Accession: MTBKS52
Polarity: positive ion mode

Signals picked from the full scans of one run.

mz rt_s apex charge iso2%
205.095 193 6.5e2 - -
593.196 193 3.1e2 - -
249.074 194 7.2e1 - -
307.170 194 2.4e2 - -
353.085 194 7.5e1 - -
787.175 195 9.5e1 - -
237.125 195 1.0e2 - -
561.240 196 3.7e2 1 -
359.231 198 1.6e2 - -
420.148 198 9.2e1 - -
222.117 199 9.3e1 - -
261.145 200 1.4e2 - -
757.211 201 1.5e2 - -
205.092 202 7.5e1 - -
730.163 202 2.1e2 - -
599.159 205 9.2e1 1 -
551.920 205 7.9e1 3 -
147.045 206 8.0e1 - -
787.224 209 1.5e2 - -
279.139 210 7.3e1 - -
556.271 211 1.0e2 3 -
556.265 211 9.7e1 3 -
612.167 211 8.0e1 - -
163.098 213 1.3e2 - -
127.077 213 9.3e1 - -
347.130 214 1.7e2 - -
117.092 214 1.5e2 - -
363.106 214 1.3e2 - -
334.037 214 9.8e1 - -
279.139 214 1.6e2 - -
743.201 214 8.2e1 - -
439.199 215 8.9e1 - -
582.150 217 2.9e3 1 -
563.138 217 2.1e2 1 -
1214.209 217 7.5e1 - -
1161.290 217 5.0e2 1 -
580.141 217 2.1e2 - -
1741.432 217 1.7e2 - -
613.140 217 1.4e2 1 -
1215.206 217 9.4e1 1 -
607.599 217 8.0e1 2 -
579.127 218 1.5e2 - -
438.189 219 3.7e2 - -
177.056 219 1.9e2 - -
727.193 220 1.2e2 1 -
295.165 220 7.2e1 - -
449.110 221 1.1e2 - -
293.117 221 9.5e1 - -
467.120 221 8.1e1 - -
401.161 223 1.2e2 - -
147.048 223 8.6e1 - -
773.212 223 8.7e1 - -
437.203 224 7.3e1 - -
158.963 226 7.7e1 - -
408.179 227 4.3e2 - -
409.191 227 8.1e1 - -
595.160 227 4.5e2 - -
265.156 227 1.3e2 1 -
743.200 227 9.6e1 - -
582.150 229 3.0e3 1 -
563.138 229 2.4e2 - -
1742.431 229 1.3e2 - -
580.139 229 2.6e2 - -
579.133 229 1.4e2 - -
608.114 229 7.6e1 - -
613.140 230 1.7e2 - -
1214.207 230 8.4e1 - -
727.202 231 2.3e2 1 -
351.161 231 2.1e2 1 -
408.180 231 3.7e2 - -
584.159 232 1.8e2 - -
1161.285 232 4.7e2 1 24
245.186 232 3.0e2 - -
563.134 232 2.8e2 1 -
1741.445 232 1.6e2 1 41
1145.297 233 3.1e2 - -
566.154 234 3.1e3 1 4
547.141 234 3.4e2 - -
1129.302 234 2.0e2 - -
209.154 235 1.1e2 - -
612.162 236 4.2e3 1 5
449.105 236 4.3e2 1 -
1221.309 236 3.0e2 1 -
610.150 236 2.8e2 - -
664.071 236 1.6e2 - -
665.081 236 1.2e2 1 -
1274.217 236 1.2e2 1 -
611.740 236 7.3e1 - -
515.138 237 1.9e2 - -
609.142 237 1.5e2 - -
643.149 237 1.5e2 1 -
351.159 238 2.6e2 - -
757.208 238 1.9e2 1 -
640.271 238 9.1e1 2 -
365.141 239 1.7e2 - -
727.201 239 1.0e2 - -
291.175 240 1.3e2 - -
595.162 241 8.7e2 1 -
337.058 241 2.3e2 - -
209.154 242 2.5e2 - -
337.054 242 2.3e2 - -
227.166 242 7.5e1 - -
610.256 242 8.0e1 - -
652.804 243 3.1e2 2 -
272.112 243 1.1e2 - -
245.185 244 3.0e2 1 -
566.153 244 2.7e3 1 5
1129.299 244 1.1e2 1 -
547.143 245 2.5e2 1 -
727.204 246 2.6e2 1 -
1069.122 246 1.7e2 - -
340.070 246 1.1e3 - -
730.040 246 2.6e2 1 -
339.512 246 2.6e2 - -
677.132 246 2.5e2 - -
787.228 246 2.3e2 1 -
341.083 246 1.9e2 1 -
434.009 246 7.7e1 - -
701.093 246 7.6e1 - -
437.991 247 1.0e2 - -
304.165 247 7.5e1 - -
450.108 248 8.4e2 1 -
431.098 248 1.0e2 1 -
365.138 248 1.0e2 - -
610.265 250 1.4e2 - -
618.059 250 8.0e1 1 -
566.153 250 3.7e3 1 5
547.141 250 5.3e2 1 -
1129.299 250 2.3e2 1 -
1693.443 250 2.1e2 1 34
1182.221 250 1.0e2 1 -
565.712 251 7.3e1 - -
181.051 253 8.0e1 - -
655.180 254 1.9e2 - -
493.137 254 1.1e2 - -
610.263 255 1.6e2 - -
757.210 255 8.9e1 - -
236.181 256 4.2e2 - -
649.081 257 1.6e2 1 -
596.165 258 4.9e3 1 5
433.109 258 7.0e2 - -
595.744 258 1.9e2 - -
434.119 258 1.8e2 1 -
1242.235 258 1.7e2 1 55
1783.457 258 1.0e2 - -
1189.313 258 7.9e1 1 24
648.074 258 1.7e2 - -
552.308 259 9.6e1 - -
617.149 259 7.4e1 1 -
480.219 261 1.1e3 1 8
741.200 263 1.5e2 1 -
758.194 264 4.4e3 1 6
565.151 264 4.1e2 1 -
179.071 264 1.7e2 - -
1513.383 264 1.4e2 - -
197.082 264 1.0e2 - -
536.226 264 1.0e2 - -
518.220 264 8.2e1 - -
756.180 264 1.1e2 - -
790.199 265 1.5e2 - -
1411.359 265 1.1e2 - -
787.200 266 6.4e3 1 10
626.175 266 5.0e3 1 -
482.234 266 7.6e2 1 8
463.122 266 3.5e2 1 -
628.193 266 2.2e2 - -
1302.255 266 9.4e1 1 43
623.120 266 9.0e1 - -
681.138 266 7.7e1 - -
678.080 267 1.3e2 - -
679.093 267 1.0e2 - -
681.154 267 8.2e1 - -
480.222 268 9.2e2 1 -
579.167 269 1.4e2 1 -
736.739 269 8.8e1 3 -
482.235 270 5.2e2 - -
483.244 270 1.5e2 - -
461.194 270 1.0e2 - -
771.209 271 1.8e2 - -
801.220 271 1.4e2 1 -
374.231 271 8.3e1 - -
683.141 272 1.3e3 1 11
653.130 272 3.6e2 1 -
596.168 272 1.8e2 - -
279.171 273 1.4e2 - -
715.136 273 9.4e1 - -
593.158 273 7.5e1 - -
433.109 274 1.0e3 - -
434.118 274 2.5e2 1 -
757.194 276 3.1e2 - -
609.183 276 1.1e2 - -
787.202 276 2.5e2 - -
347.166 278 1.3e2 - -
233.083 279 7.2e1 - -
578.197 279 2.5e2 - -
503.185 280 1.2e3 1 7
339.068 280 7.3e2 - -
323.130 280 2.7e2 - -
669.164 280 2.0e2 - -
538.221 280 1.6e2 - -
520.192 280 1.2e2 - -
358.143 280 8.8e1 - -
311.128 280 3.3e2 1 -
341.137 280 2.9e2 - -
593.145 280 2.8e2 1 -
759.212 280 1.3e2 - -
757.192 281 1.0e3 1 12
787.201 281 2.2e2 1 -
788.220 281 1.1e2 - -
147.044 282 1.9e2 - -
463.120 284 8.3e2 1 -
449.105 285 5.7e2 1 -
831.221 285 8.7e1 - -
626.292 286 8.7e1 1 22
339.073 286 3.6e2 - -
321.062 288 2.2e2 1 -
577.153 289 1.4e2 - -
158.963 289 8.3e1 - -
758.017 290 7.8e1 - -
802.223 291 4.1e3 1 6
742.199 292 3.4e3 1 7
493.129 293 1.0e3 1 -
331.078 293 9.7e2 1 4
1511.407 293 9.5e1 - -
771.176 293 1.2e4 - -
772.208 293 6.3e3 1 5
1541.415 293 1.2e2 1 39
626.288 295 2.1e2 1 -
467.245 295 7.7e1 - -
655.183 295 7.7e2 1 8
347.075 295 2.2e2 - -
385.127 295 1.4e2 1 -
596.283 295 9.2e1 - -
509.130 296 1.3e2 - -
301.073 296 1.6e2 - -
463.123 296 1.0e2 - -
410.220 296 1.0e2 1 -
515.152 297 6.5e2 1 -
579.170 298 1.4e2 1 -
567.169 298 9.0e1 - -
355.119 299 8.2e1 - -
182.192 299 7.5e1 - -
569.314 302 2.9e2 2 -
438.104 302 8.6e1 - -
639.187 302 3.1e3 1 9
569.813 302 1.7e2 2 -
209.153 302 1.4e2 - -
371.206 302 9.9e1 - -
596.281 303 2.2e2 1 -
609.180 304 3.7e2 1 11
655.182 304 1.5e2 - -
509.132 306 9.8e1 1 -
577.151 306 1.3e3 1 8
347.076 306 1.4e2 - -
447.181 307 1.1e2 - -
463.156 307 7.4e1 - -
625.172 307 7.5e2 1 -
539.263 307 1.7e2 - -
741.197 308 1.7e3 1 12
317.032 308 1.9e2 1 -
787.209 310 9.8e1 - -
393.204 310 8.6e1 - -
801.216 310 2.8e2 1 -
771.208 311 1.2e3 1 13
588.320 311 9.5e1 - -
639.190 311 2.1e2 1 -
336.185 312 2.9e2 - -
799.163 312 2.5e2 1 -
539.263 312 2.1e2 1 -
353.083 315 8.4e2 - -
354.092 315 1.7e2 - -
859.187 316 7.9e2 1 13
522.247 317 1.5e2 - -
493.108 318 4.8e3 - -
985.254 318 2.5e3 1 14
495.141 318 4.9e2 1 -
829.178 318 1.7e2 - -
1039.175 318 9.2e1 - -
494.125 319 2.0e3 - -
492.124 319 1.1e2 - -
353.087 319 4.4e2 - -
331.081 319 1.5e2 1 -
757.189 319 7.4e1 - -
955.244 320 1.3e2 1 -
214.180 320 2.4e2 - -
463.119 321 9.0e2 1 -
507.112 321 1.5e2 1 -
465.227 323 2.4e2 - -
835.256 324 7.8e1 - -
465.223 327 2.6e2 - -
293.212 327 9.6e1 - -
659.195 329 1.3e2 - -
744.205 330 1.3e2 - -
831.225 331 6.6e2 1 15
493.129 332 8.3e2 1 7
745.197 332 1.4e2 1 -
331.079 332 1.1e2 - -
771.208 332 9.8e1 - -
754.246 332 1.8e2 1 -
719.212 333 1.5e3 1 13
689.202 333 1.1e3 1 11
515.153 333 4.8e2 - -
759.202 333 9.5e1 1 -
211.136 333 7.3e1 - -
835.249 334 8.3e1 - -
801.222 335 1.8e2 - -
557.159 335 8.2e1 - -
659.189 339 2.0e2 - -
719.215 339 2.0e2 1 -
563.280 339 9.4e1 - -
599.302 340 1.9e2 1 -
801.215 341 6.5e2 1 15
567.168 342 1.4e2 - -
741.191 343 8.2e1 1 -
689.202 344 1.1e3 1 11
579.136 345 1.1e2 - -
1123.042 346 2.2e2 - -
771.208 346 1.8e2 - -
982.870 347 2.4e2 - -
1123.241 348 3.3e2 - -
411.037 348 3.3e2 1 -
331.084 348 7.5e1 - -
579.127 350 2.2e2 - -
579.134 350 2.3e2 1 -
557.161 351 5.7e2 - -
1209.525 352 1.7e2 - -
329.983 355 1.0e2 - -
139.041 355 7.9e1 - -
340.210 356 1.6e2 - -
699.191 364 1.8e2 - -
775.204 365 7.3e1 - -
659.191 367 1.3e2 - -
689.203 368 2.5e2 1 13
158.963 369 1.1e2 - -
557.162 374 1.1e2 - -
823.334 375 1.0e2 1 -
431.133 380 8.4e1 - -
430.125 381 1.6e2 - -
481.312 381 7.3e1 - -
179.143 381 1.4e2 - -
802.214 385 7.9e1 - -
559.178 385 8.8e1 - -
796.259 386 4.4e2 1 14
547.287 386 1.1e2 1 -
761.221 387 2.2e3 1 11
557.159 387 9.6e2 1 8
801.218 387 1.9e2 1 28
873.169 387 1.3e2 1 -
255.210 387 8.0e1 - -
778.230 387 7.6e1 1 -
556.153 387 7.2e1 - -
419.100 390 7.2e1 - -
599.306 423 8.4e1 - -
599.300 424 9.8e1 - -
385.156 427 1.0e2 - -
383.153 427 1.3e2 - -
266.062 427 9.7e1 - -
331.078 428 7.4e2 - -
332.087 428 1.6e2 - -
712.208 428 9.3e1 - -
527.152 431 2.1e2 - -
385.151 431 9.7e1 - -
294.214 432 1.8e2 - -
679.437 433 9.2e1 - -
710.364 433 1.1e3 1 22
713.374 433 3.7e2 1 41
276.205 433 2.7e2 - -
364.134 433 2.3e2 - -
681.414 433 1.8e2 1 -
505.349 433 1.2e2 - -
257.190 433 8.2e1 - -
603.426 433 7.8e1 - -
275.195 434 1.0e3 - -
293.208 434 7.6e2 - -
351.212 434 5.5e2 - -
195.137 434 3.2e2 1 -
352.222 434 1.4e2 - -
149.132 434 1.3e2 - -
213.151 434 7.8e1 - -
367.186 434 1.1e2 - -
295.226 451 4.5e2 - -
719.401 451 8.9e1 - -
366.148 457 9.0e1 - -
366.154 458 9.0e1 - -
307.087 459 1.1e2 - -
598.313 459 1.1e2 - -
149.132 460 1.4e2 - -
266.062 460 1.0e2 - -
387.165 460 8.1e1 - -
714.395 461 7.6e2 1 27
295.224 461 6.1e2 - -
195.136 461 3.5e2 - -
717.402 461 3.1e2 1 41
385.169 461 1.3e2 - -
507.364 461 1.0e2 - -
213.150 461 9.9e1 - -
277.215 461 4.0e2 1 -
353.229 461 3.9e2 1 -
296.232 461 1.3e2 - -
685.442 461 1.3e2 - -
